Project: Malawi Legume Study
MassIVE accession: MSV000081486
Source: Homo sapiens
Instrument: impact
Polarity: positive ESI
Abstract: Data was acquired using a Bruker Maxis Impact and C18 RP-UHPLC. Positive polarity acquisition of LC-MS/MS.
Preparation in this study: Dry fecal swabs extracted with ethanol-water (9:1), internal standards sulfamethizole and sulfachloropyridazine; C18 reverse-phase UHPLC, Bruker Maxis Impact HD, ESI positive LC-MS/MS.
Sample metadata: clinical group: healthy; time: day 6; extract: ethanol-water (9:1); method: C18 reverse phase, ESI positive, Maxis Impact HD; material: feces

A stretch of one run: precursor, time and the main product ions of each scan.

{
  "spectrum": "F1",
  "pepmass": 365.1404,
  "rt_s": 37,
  "peaks": [[99.042,10],[181.048,8],[192.154,10],[196.904,8],[209.020,12],[213.122,10],[232.015,9],[232.926,8],[234.986,6],[244.930,9],[244.958,7],[264.973,14],[266.940,11],[275.006,6],[287.049,6],[321.057,6],[337.143,6],[348.181,11],[365.139,100]]
}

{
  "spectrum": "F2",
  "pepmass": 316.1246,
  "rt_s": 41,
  "peaks": [[100.043,2],[105.034,10],[149.059,100],[150.065,11],[177.007,2],[209.109,3],[260.055,2]]
}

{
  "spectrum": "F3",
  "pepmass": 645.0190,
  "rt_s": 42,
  "peaks": [[105.034,22],[178.036,15],[224.104,31],[231.911,16],[251.079,20],[263.082,17],[322.058,27],[329.976,41],[349.133,17],[385.798,18],[387.069,19],[390.857,17],[396.931,18],[411.076,21],[423.965,15],[437.164,21],[524.089,18],[536.532,25],[561.343,22],[638.886,19],[642.988,22],[645.010,100]]
}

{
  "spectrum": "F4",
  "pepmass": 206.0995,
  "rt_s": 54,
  "peaks": [[105.032,7],[118.064,19],[124.078,4],[125.983,3],[131.069,3],[132.078,15],[143.078,6],[144.081,15],[145.088,4],[146.059,62],[158.053,4],[159.010,4],[159.092,8],[160.076,3],[160.097,3],[165.112,6],[170.041,5],[175.075,4],[182.038,4],[188.024,6],[188.071,100],[189.076,4]]
}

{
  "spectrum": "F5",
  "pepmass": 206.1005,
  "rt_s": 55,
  "peaks": [[118.066,12],[132.081,4],[133.088,3],[140.056,2],[140.997,2],[142.064,4],[143.071,12],[144.083,5],[146.061,32],[147.066,4],[159.092,12],[165.114,3],[166.111,2],[170.067,4],[177.017,4],[186.072,2],[188.031,4],[188.070,100],[189.077,15],[193.135,2]]
}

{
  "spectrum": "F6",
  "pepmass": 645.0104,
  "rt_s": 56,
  "peaks": [[154.930,24],[273.026,28],[335.148,37],[337.113,21],[358.976,16],[365.141,17],[371.241,18],[415.897,21],[422.102,30],[436.038,16],[442.943,32],[444.162,19],[459.126,16],[515.424,22],[515.890,25],[532.963,26],[544.173,18],[574.051,17],[581.886,20],[583.011,21],[602.090,18],[645.013,100]]
}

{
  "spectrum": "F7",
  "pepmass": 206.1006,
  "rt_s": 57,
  "peaks": [[118.065,26],[130.063,2],[132.083,6],[142.047,2],[142.063,3],[143.072,6],[144.080,18],[146.060,37],[147.062,4],[159.093,11],[161.034,2],[161.999,2],[188.021,3],[188.070,100],[189.077,11]]
}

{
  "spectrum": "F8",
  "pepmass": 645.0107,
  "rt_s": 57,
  "peaks": [[285.053,17],[325.906,29],[328.985,22],[329.089,17],[337.099,35],[341.066,18],[353.011,18],[361.840,22],[363.447,19],[378.963,18],[403.992,25],[431.964,17],[445.510,18],[471.492,21],[479.683,17],[500.924,20],[526.506,19],[586.252,21],[619.022,21],[622.028,26],[642.339,17],[645.017,100]]
}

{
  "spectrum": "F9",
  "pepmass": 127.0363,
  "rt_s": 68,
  "peaks": [[84.960,23],[102.973,12],[104.969,5],[108.043,5],[119.989,5],[127.038,100]]
}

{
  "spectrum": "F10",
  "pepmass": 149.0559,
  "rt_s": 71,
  "peaks": [[83.974,4],[105.032,13],[105.999,7],[125.957,4],[126.069,6],[130.048,4],[130.086,5],[131.981,3],[149.058,100]]
}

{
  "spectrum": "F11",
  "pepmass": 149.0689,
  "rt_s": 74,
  "peaks": [[80.947,14],[84.959,22],[102.054,20],[105.032,100],[121.040,19],[125.001,11],[129.028,17],[139.983,12]]
}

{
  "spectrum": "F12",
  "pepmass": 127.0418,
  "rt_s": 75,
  "peaks": [[74.974,3],[83.015,5],[83.088,4],[84.959,25],[102.969,4],[108.043,5],[109.026,5],[116.970,10],[127.039,100]]
}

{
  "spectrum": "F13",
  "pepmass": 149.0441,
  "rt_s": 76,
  "peaks": [[105.034,100],[106.036,10],[113.079,12],[130.087,9],[135.064,14],[137.024,13]]
}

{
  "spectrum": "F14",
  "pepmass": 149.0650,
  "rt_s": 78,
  "peaks": [[88.015,18],[99.001,18],[103.054,12],[105.035,100],[106.033,22],[117.010,22],[130.050,16],[132.004,13],[135.029,26],[139.984,14]]
}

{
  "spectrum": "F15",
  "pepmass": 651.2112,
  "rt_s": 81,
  "peaks": [[336.982,5],[337.065,10],[337.106,100],[337.203,2],[338.108,37],[339.112,5],[340.137,4],[356.207,3],[360.978,2],[364.936,5],[365.133,3],[377.950,2],[440.005,2],[456.023,3],[483.932,3],[499.973,3],[500.998,2],[523.127,2],[586.566,4],[612.324,3],[642.992,3]]
}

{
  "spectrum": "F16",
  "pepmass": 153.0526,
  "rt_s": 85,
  "peaks": [[107.048,100],[108.048,8],[118.954,6],[134.941,7],[139.021,9],[142.969,7],[153.051,13]]
}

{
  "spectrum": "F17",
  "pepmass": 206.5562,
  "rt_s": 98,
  "peaks": [[84.961,6],[111.039,3],[116.052,3],[134.059,3],[141.028,2],[144.042,8],[161.918,2],[162.056,100],[166.977,2],[184.962,2],[188.070,3],[190.051,26],[197.012,2],[200.967,2],[204.970,2]]
}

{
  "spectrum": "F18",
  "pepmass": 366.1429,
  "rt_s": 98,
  "peaks": [[86.095,29],[97.066,22],[113.060,22],[135.120,18],[154.937,15],[157.017,16],[161.993,15],[176.116,27],[191.074,16],[210.956,23],[243.107,37],[274.039,18],[321.214,23],[331.037,18],[337.164,20],[363.265,27],[366.143,100]]
}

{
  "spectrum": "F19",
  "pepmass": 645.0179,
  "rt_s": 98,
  "peaks": [[222.008,19],[259.158,24],[307.989,19],[311.035,34],[337.109,41],[359.937,17],[361.122,21],[363.388,23],[415.846,18],[429.945,22],[433.893,21],[434.981,24],[436.966,19],[452.873,18],[486.666,27],[491.013,20],[494.953,20],[536.893,23],[576.359,19],[602.025,17],[643.010,20],[645.014,100]]
}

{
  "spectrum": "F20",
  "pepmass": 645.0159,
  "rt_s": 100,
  "peaks": [[120.988,29],[149.059,57],[232.826,26],[332.051,29],[333.135,34],[373.974,36],[385.038,28],[418.088,29],[437.110,29],[443.930,39],[444.111,31],[444.436,29],[456.369,34],[468.992,28],[488.051,32],[536.884,28],[545.234,29],[545.926,36],[580.983,28],[602.009,33],[641.490,30],[645.015,100]]
}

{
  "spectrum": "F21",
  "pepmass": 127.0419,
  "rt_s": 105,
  "peaks": [[81.035,5],[84.961,22],[85.003,6],[102.969,3],[125.021,4],[127.039,100]]
}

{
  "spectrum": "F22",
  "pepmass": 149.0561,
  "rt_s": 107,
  "peaks": [[105.033,100],[106.037,21],[107.059,17],[121.987,19],[132.004,18],[137.023,18]]
}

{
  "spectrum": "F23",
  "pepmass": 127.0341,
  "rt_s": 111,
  "peaks": [[84.040,19],[84.960,100],[97.025,18]]
}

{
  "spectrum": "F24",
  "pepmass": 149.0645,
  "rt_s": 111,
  "peaks": [[84.960,20],[88.024,15],[100.128,33],[105.035,100],[106.025,12],[115.031,12],[130.008,31],[132.003,16],[134.008,14]]
}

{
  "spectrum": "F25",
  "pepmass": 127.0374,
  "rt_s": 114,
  "peaks": [[82.064,4],[84.959,12],[85.028,5],[102.970,14],[108.046,10],[127.038,100]]
}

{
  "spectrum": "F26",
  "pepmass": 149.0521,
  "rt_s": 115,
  "peaks": [[97.027,20],[105.034,100],[106.034,13],[108.977,13],[142.981,17],[147.079,18]]
}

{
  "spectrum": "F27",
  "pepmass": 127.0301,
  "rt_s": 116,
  "peaks": [[84.960,100],[99.045,12],[102.970,14],[105.020,13],[108.042,8],[124.031,11]]
}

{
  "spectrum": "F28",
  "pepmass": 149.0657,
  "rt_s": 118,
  "peaks": [[87.041,20],[88.949,15],[89.060,23],[102.057,19],[105.036,100],[106.039,38],[118.985,18],[127.040,27],[130.013,21],[131.084,26],[132.002,21],[132.102,17]]
}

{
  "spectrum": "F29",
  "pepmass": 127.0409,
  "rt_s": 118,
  "peaks": [[84.959,45],[102.972,9],[105.018,3],[108.044,4],[109.047,5],[127.039,100]]
}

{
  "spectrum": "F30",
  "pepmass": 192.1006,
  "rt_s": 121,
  "peaks": [[87.956,3],[107.958,3],[135.010,5],[135.044,8],[139.984,4],[146.060,5],[165.030,5],[167.978,4],[168.949,3],[169.033,7],[169.945,4],[174.056,5],[192.104,100]]
}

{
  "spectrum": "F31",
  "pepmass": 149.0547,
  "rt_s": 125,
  "peaks": [[96.047,18],[105.033,100],[114.025,15],[115.973,22],[120.023,12],[122.019,11],[126.022,17],[127.012,20],[130.004,11],[132.005,14],[137.029,21],[140.003,15],[147.034,46]]
}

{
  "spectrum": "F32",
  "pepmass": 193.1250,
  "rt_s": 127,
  "peaks": [[91.058,12],[98.018,12],[113.082,6],[124.087,8],[128.025,8],[128.049,23],[133.103,6],[135.044,23],[146.061,100],[147.063,12],[151.108,6],[152.122,9],[170.970,6],[174.040,12],[174.061,18],[182.046,10],[188.929,8]]
}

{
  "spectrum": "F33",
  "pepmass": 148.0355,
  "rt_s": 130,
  "peaks": [[91.056,25],[105.035,100],[124.012,22],[130.087,36],[133.053,18]]
}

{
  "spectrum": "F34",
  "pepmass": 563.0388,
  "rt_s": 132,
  "peaks": [[249.105,6],[271.009,5],[271.031,5],[271.999,4],[272.030,5],[292.984,5],[293.015,100],[294.006,8],[294.023,10],[295.014,18],[295.135,5],[311.017,8],[313.022,5],[338.120,7],[356.019,4],[363.024,7],[386.086,6],[397.052,4],[402.975,4],[407.442,6],[435.074,5],[561.129,6]]
}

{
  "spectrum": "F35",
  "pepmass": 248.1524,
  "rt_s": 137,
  "peaks": [[84.081,18],[107.050,10],[112.110,8],[119.048,12],[124.083,7],[126.031,7],[129.136,15],[131.050,10],[141.069,7],[155.116,35],[156.121,7],[159.029,7],[163.039,12],[197.127,8],[223.070,7],[225.091,100],[226.060,12],[226.091,10],[227.091,10],[229.201,24],[243.088,7],[248.155,64]]
}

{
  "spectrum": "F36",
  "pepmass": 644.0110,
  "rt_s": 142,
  "peaks": [[184.977,9],[200.137,8],[239.125,10],[315.122,8],[327.141,8],[349.974,8],[386.176,8],[411.967,11],[417.974,12],[423.015,7],[425.012,10],[430.185,8],[446.018,13],[471.998,9],[478.984,8],[495.300,9],[541.014,8],[597.201,8],[622.014,10],[641.004,13],[641.507,8],[644.006,100]]
}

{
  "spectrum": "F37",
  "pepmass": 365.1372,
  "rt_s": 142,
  "peaks": [[129.103,6],[132.121,9],[171.021,7],[181.085,6],[205.014,6],[222.090,6],[231.097,9],[237.031,8],[237.099,6],[240.015,5],[266.166,7],[268.127,6],[283.056,6],[295.044,6],[313.068,7],[321.210,6],[329.059,8],[329.104,7],[341.047,5],[347.048,6],[363.202,11],[365.134,100]]
}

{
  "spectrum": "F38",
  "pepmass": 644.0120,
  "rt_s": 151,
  "peaks": [[143.083,8],[149.053,12],[215.002,9],[250.110,8],[327.136,13],[335.238,7],[395.980,9],[405.003,10],[412.787,7],[426.975,7],[453.191,8],[455.107,8],[479.045,8],[498.020,10],[503.134,10],[523.470,8],[523.996,8],[594.584,9],[597.636,9],[622.482,8],[640.990,9],[644.013,100]]
}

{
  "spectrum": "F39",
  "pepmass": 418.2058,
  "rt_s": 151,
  "peaks": [[86.095,11],[89.105,8],[123.044,32],[124.047,16],[129.098,9],[154.083,9],[165.054,23],[227.070,9],[236.092,8],[236.128,84],[237.130,19],[238.146,14],[242.060,15],[245.185,11],[253.156,100],[254.124,9],[254.152,10],[275.155,8],[322.970,10],[336.362,11],[386.036,11],[418.207,57]]
}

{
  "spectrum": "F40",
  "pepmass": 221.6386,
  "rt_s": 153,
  "peaks": [[77.039,4],[91.056,6],[105.036,6],[107.048,100],[108.054,20],[117.022,7],[121.057,5],[125.078,5],[159.971,7],[165.055,5],[172.953,4],[188.174,6],[206.024,3],[206.120,47],[207.122,10],[219.147,4],[219.863,5]]
}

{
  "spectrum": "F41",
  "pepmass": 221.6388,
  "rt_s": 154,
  "peaks": [[99.089,2],[100.075,14],[107.049,100],[108.050,8],[121.063,11],[139.100,3],[147.164,2],[149.045,3],[158.940,3],[161.101,2],[165.016,2],[170.963,2],[171.108,3],[177.013,2],[206.118,40],[207.122,3],[214.115,2]]
}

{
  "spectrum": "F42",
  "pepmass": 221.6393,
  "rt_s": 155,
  "peaks": [[95.049,3],[100.075,3],[105.031,3],[107.049,100],[108.053,11],[109.055,3],[121.065,5],[122.069,2],[123.083,3],[148.039,3],[149.025,2],[150.066,3],[172.953,3],[174.996,4],[200.988,4],[204.085,2],[206.008,2],[206.118,45],[208.074,3],[212.998,3],[217.025,5],[218.081,3]]
}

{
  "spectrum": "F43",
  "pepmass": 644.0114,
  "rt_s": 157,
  "peaks": [[121.029,11],[151.069,9],[243.058,8],[343.110,7],[350.002,7],[367.111,7],[399.148,8],[423.056,7],[424.997,8],[439.061,10],[452.948,12],[459.163,8],[476.452,9],[480.967,10],[485.063,7],[518.103,10],[559.028,8],[602.023,11],[622.243,8],[641.005,9],[641.514,15],[644.005,100]]
}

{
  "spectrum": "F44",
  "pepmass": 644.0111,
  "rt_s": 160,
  "peaks": [[181.023,8],[192.883,8],[274.130,9],[292.962,9],[327.182,10],[329.168,10],[342.386,11],[363.218,11],[380.071,12],[410.991,8],[431.955,10],[471.114,8],[477.199,9],[508.108,10],[518.913,9],[546.829,8],[550.136,9],[556.651,10],[602.026,9],[641.005,15],[642.399,18],[644.010,100]]
}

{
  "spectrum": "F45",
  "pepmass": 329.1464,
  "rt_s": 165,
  "peaks": [[92.965,12],[105.034,9],[123.047,7],[138.090,7],[144.070,9],[149.059,100],[185.980,9],[188.962,8],[191.020,7],[191.056,17],[217.075,9],[239.873,8],[253.172,9],[255.029,7],[263.103,7],[274.027,10],[282.198,9],[288.032,12],[307.001,9],[316.992,8],[318.039,7],[318.241,7]]
}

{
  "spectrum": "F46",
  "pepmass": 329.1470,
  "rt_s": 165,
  "peaks": [[101.059,8],[126.055,10],[149.060,100],[161.131,8],[169.122,9],[174.874,11],[184.093,10],[194.127,8],[204.062,8],[205.103,8],[232.113,10],[241.016,9],[243.035,7],[260.042,8],[266.859,13],[285.085,11],[287.038,10],[309.141,9],[311.095,7],[320.656,9],[323.006,8],[329.152,98]]
}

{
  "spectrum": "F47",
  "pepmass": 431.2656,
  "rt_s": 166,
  "peaks": [[112.076,5],[145.134,13],[171.063,5],[181.106,4],[193.077,4],[195.114,8],[196.119,5],[203.149,5],[221.132,6],[222.137,7],[244.999,6],[249.158,5],[262.193,6],[264.013,4],[268.963,4],[290.087,5],[300.143,4],[306.182,7],[307.186,23],[314.846,6],[411.654,8],[431.266,100]]
}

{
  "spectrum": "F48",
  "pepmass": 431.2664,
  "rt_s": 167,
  "peaks": [[112.077,3],[149.060,3],[167.090,3],[194.109,3],[195.114,5],[203.155,4],[207.111,6],[235.082,3],[239.972,3],[248.149,5],[291.071,3],[300.009,3],[307.143,3],[307.190,46],[308.190,12],[318.189,3],[381.022,4],[381.980,4],[389.856,3],[402.028,4],[429.278,4],[431.266,100]]
}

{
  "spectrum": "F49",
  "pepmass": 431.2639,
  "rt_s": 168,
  "peaks": [[133.016,3],[149.109,4],[165.056,5],[168.082,3],[168.098,3],[180.104,4],[193.098,5],[195.113,9],[207.114,4],[218.042,3],[221.128,11],[250.129,5],[251.071,3],[253.154,4],[262.190,7],[292.933,3],[306.188,4],[307.187,22],[308.191,5],[345.976,3],[383.418,4],[431.264,100]]
}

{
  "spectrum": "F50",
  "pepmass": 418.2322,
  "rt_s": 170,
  "peaks": [[123.008,8],[179.098,6],[186.135,5],[192.091,5],[193.099,19],[221.130,8],[235.078,7],[257.126,5],[259.146,10],[275.138,8],[293.152,22],[294.158,53],[295.162,14],[299.141,5],[313.218,6],[314.140,5],[342.995,9],[345.099,7],[359.995,7],[403.145,5],[416.218,8],[418.230,100]]
}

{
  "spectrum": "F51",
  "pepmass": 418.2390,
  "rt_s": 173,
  "peaks": [[82.014,3],[95.087,2],[147.093,7],[149.018,2],[149.080,4],[166.087,7],[189.095,2],[193.094,7],[198.005,2],[207.112,9],[209.115,3],[211.762,3],[222.138,2],[235.059,2],[249.157,6],[275.134,4],[277.140,2],[293.150,19],[294.158,43],[295.155,8],[400.238,3],[418.235,100]]
}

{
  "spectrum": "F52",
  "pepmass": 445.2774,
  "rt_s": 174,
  "peaks": [[136.112,11],[147.091,9],[173.094,9],[179.112,9],[180.093,10],[221.123,14],[275.098,10],[276.141,10],[276.211,14],[277.106,9],[298.077,11],[320.871,13],[321.201,56],[321.765,9],[322.215,9],[341.916,9],[362.859,10],[379.132,9],[381.136,10],[404.076,10],[421.498,9],[445.280,100]]
}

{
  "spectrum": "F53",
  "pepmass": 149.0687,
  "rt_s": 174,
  "peaks": [[105.035,100],[106.050,46],[121.103,28],[130.085,43],[131.043,37],[132.002,36],[134.997,46]]
}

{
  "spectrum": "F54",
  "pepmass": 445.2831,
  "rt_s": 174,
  "peaks": [[84.080,10],[122.026,9],[168.105,10],[180.104,18],[215.027,8],[221.131,12],[248.184,9],[249.158,10],[293.169,9],[310.936,10],[319.104,11],[321.203,58],[322.153,13],[322.207,20],[323.681,9],[338.946,9],[370.185,9],[378.976,11],[379.067,10],[425.161,16],[443.334,12],[445.286,100]]
}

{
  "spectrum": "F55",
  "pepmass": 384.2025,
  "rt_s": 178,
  "peaks": [[120.067,6],[120.078,6],[155.059,6],[165.054,8],[165.078,7],[166.059,6],[201.117,9],[220.133,11],[237.161,6],[256.950,7],[259.052,11],[260.124,53],[261.095,6],[261.136,15],[262.126,8],[270.928,8],[283.151,8],[351.081,6],[357.672,9],[360.967,6],[367.322,6],[384.203,100]]
}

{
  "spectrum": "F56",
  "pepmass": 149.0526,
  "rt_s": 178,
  "peaks": [[104.010,13],[105.034,100],[112.025,21],[119.099,11],[134.023,20],[146.037,37]]
}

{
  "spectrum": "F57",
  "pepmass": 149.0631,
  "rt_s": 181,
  "peaks": [[98.018,6],[105.032,28],[107.950,4],[110.014,4],[126.032,4],[132.005,8],[133.973,4],[134.011,3],[137.052,5],[149.060,100]]
}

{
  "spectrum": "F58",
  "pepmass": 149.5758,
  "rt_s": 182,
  "peaks": [[90.946,31],[103.991,26],[105.031,100],[105.047,32],[122.020,54],[131.927,25],[131.974,21],[133.066,19],[138.066,35],[146.028,22]]
}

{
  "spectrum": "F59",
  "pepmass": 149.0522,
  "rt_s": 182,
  "peaks": [[105.034,100],[111.028,24],[122.018,36],[130.084,20],[131.975,16],[134.041,22],[136.046,20],[140.106,30]]
}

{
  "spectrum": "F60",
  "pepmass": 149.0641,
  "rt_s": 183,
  "peaks": [[91.054,5],[102.066,10],[105.030,16],[126.004,7],[133.968,5],[149.061,100]]
}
